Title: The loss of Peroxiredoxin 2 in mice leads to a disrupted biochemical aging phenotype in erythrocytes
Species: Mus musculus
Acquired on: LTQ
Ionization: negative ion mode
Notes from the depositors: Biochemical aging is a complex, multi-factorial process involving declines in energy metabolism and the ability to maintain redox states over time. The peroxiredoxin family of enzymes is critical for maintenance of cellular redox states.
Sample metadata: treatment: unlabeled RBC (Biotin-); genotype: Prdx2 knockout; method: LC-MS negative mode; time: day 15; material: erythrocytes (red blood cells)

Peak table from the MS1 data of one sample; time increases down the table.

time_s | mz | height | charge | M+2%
423 | 274.9 | 2.1e3 | - | -
423 | 363.4 | 1.9e3 | - | -
423 | 311.2 | 1.4e3 | - | -
424 | 299.2 | 1.9e3 | - | -
424 | 288.3 | 9.9e2 | - | -
424 | 120.3 | 7.2e3 | - | -
424 | 222.3 | 2.7e3 | - | -
424 | 315.1 | 1.6e3 | - | -
424 | 327.5 | 1.0e3 | - | -
424 | 373.3 | 1.0e3 | - | -
425 | 274.0 | 2.0e3 | - | -
425 | 328.8 | 1.8e3 | - | -
425 | 280.5 | 1.6e3 | - | -
425 | 268.2 | 1.1e3 | - | -
426 | 332.8 | 1.5e3 | - | -
426 | 266.3 | 1.3e3 | - | -
426 | 314.2 | 1.2e3 | - | -
426 | 263.3 | 1.0e3 | - | -
428 | 350.7 | 2.1e3 | - | -
428 | 294.1 | 9.7e2 | - | -
428 | 316.6 | 3.5e3 | - | -
429 | 259.0 | 2.6e3 | - | -
429 | 248.2 | 1.2e3 | - | -
429 | 263.2 | 1.0e3 | - | -
429 | 303.2 | 1.7e3 | 1 | -
431 | 293.4 | 1.0e3 | - | -
431 | 363.0 | 1.2e3 | - | -
431 | 379.4 | 1.0e3 | - | -
432 | 288.6 | 1.5e3 | - | -
432 | 365.2 | 1.4e3 | 1 | -
432 | 315.6 | 1.6e3 | - | -
432 | 372.8 | 1.4e3 | - | -
433 | 218.5 | 2.0e3 | - | -
433 | 328.4 | 1.1e3 | - | -
433 | 222.2 | 1.9e3 | - | -
434 | 326.4 | 1.1e3 | - | -
435 | 236.5 | 1.3e3 | - | -
435 | 373.2 | 1.1e3 | - | -
436 | 326.9 | 1.0e3 | - | -
436 | 338.4 | 1.4e3 | - | -
436 | 363.1 | 1.3e3 | - | -
436 | 379.9 | 1.2e3 | - | -
437 | 341.7 | 1.2e3 | - | -
437 | 288.2 | 1.2e3 | - | -
437 | 344.9 | 1.1e3 | - | -
438 | 268.5 | 1.2e3 | - | -
438 | 272.2 | 1.1e3 | - | -
439 | 315.2 | 1.5e3 | - | -
439 | 312.8 | 1.1e3 | - | -
439 | 274.5 | 1.6e3 | - | -
440 | 329.1 | 1.9e3 | - | -
442 | 240.4 | 1.1e3 | - | -
442 | 262.3 | 1.0e3 | - | -
444 | 302.3 | 1.3e3 | - | -
444 | 315.9 | 1.2e3 | - | -
445 | 280.3 | 1.2e3 | - | -
445 | 328.5 | 1.4e3 | - | -
445 | 315.1 | 1.3e3 | - | -
446 | 272.2 | 1.4e3 | - | -
447 | 332.7 | 1.0e3 | - | -
